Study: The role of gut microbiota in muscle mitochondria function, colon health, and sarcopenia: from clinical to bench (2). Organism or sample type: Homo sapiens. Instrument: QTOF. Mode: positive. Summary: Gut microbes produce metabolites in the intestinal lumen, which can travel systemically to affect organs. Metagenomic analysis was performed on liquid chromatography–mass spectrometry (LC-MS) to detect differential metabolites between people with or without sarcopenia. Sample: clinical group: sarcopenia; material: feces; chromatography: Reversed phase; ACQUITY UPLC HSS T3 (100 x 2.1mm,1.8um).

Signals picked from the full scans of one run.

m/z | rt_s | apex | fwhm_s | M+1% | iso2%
708.5 | 334 | 5.6e2 | 3 | - | -
710.3 | 334 | 5.5e2 | 3 | - | -
712.9 | 334 | 5.5e2 | 2 | - | -
722.6 | 334 | 5.4e2 | 2 | - | -
714.0 | 334 | 4.9e2 | 2 | - | -
908.3 | 334 | 3.7e2 | 2 | - | -
705.0 | 334 | 3.2e2 | 2 | - | -
892.3 | 334 | 1.7e3 | 3 | 80 | -
892.6 | 334 | 1.7e3 | 3 | 84 | -
894.0 | 334 | 1.6e3 | 3 | 50 | -
718.4 | 334 | 1.5e3 | 3 | 68 | 29
727.3 | 334 | 1.4e3 | 3 | 45 | 28
892.8 | 334 | 1.4e3 | 3 | - | -
728.3 | 334 | 1.0e3 | 3 | 37 | -
726.5 | 334 | 1.0e3 | 3 | - | -
719.4 | 334 | 9.5e2 | 3 | 46 | -
894.3 | 334 | 9.3e2 | 3 | 56 | -
726.3 | 334 | 9.2e2 | 3 | - | -
717.5 | 334 | 9.2e2 | 3 | - | -
892.1 | 334 | 8.9e2 | 3 | 90 | -
727.0 | 334 | 8.9e2 | 3 | 71 | -
717.7 | 334 | 8.7e2 | 3 | - | -
718.3 | 334 | 8.2e2 | 3 | 72 | -
897.6 | 334 | 7.0e2 | 3 | - | -
897.8 | 334 | 6.9e2 | 3 | - | -
909.8 | 334 | 6.7e2 | 3 | - | -
898.8 | 334 | 6.5e2 | 2 | - | -
908.5 | 334 | 6.0e2 | 2 | 88 | -
717.9 | 334 | 5.9e2 | 3 | - | -
717.3 | 334 | 5.6e2 | 3 | - | -
899.3 | 334 | 5.3e2 | 2 | - | -
718.1 | 334 | 4.7e2 | 2 | - | -
722.8 | 334 | 4.5e2 | 2 | - | -
909.0 | 334 | 4.2e2 | 2 | - | -
731.4 | 334 | 3.8e2 | 2 | - | -
903.3 | 335 | 1.6e3 | 3 | 38 | -
914.6 | 335 | 1.6e3 | 3 | 81 | -
905.1 | 335 | 1.6e3 | 3 | 51 | -
904.3 | 335 | 1.5e3 | 3 | 57 | 30
903.6 | 335 | 1.5e3 | 3 | - | -
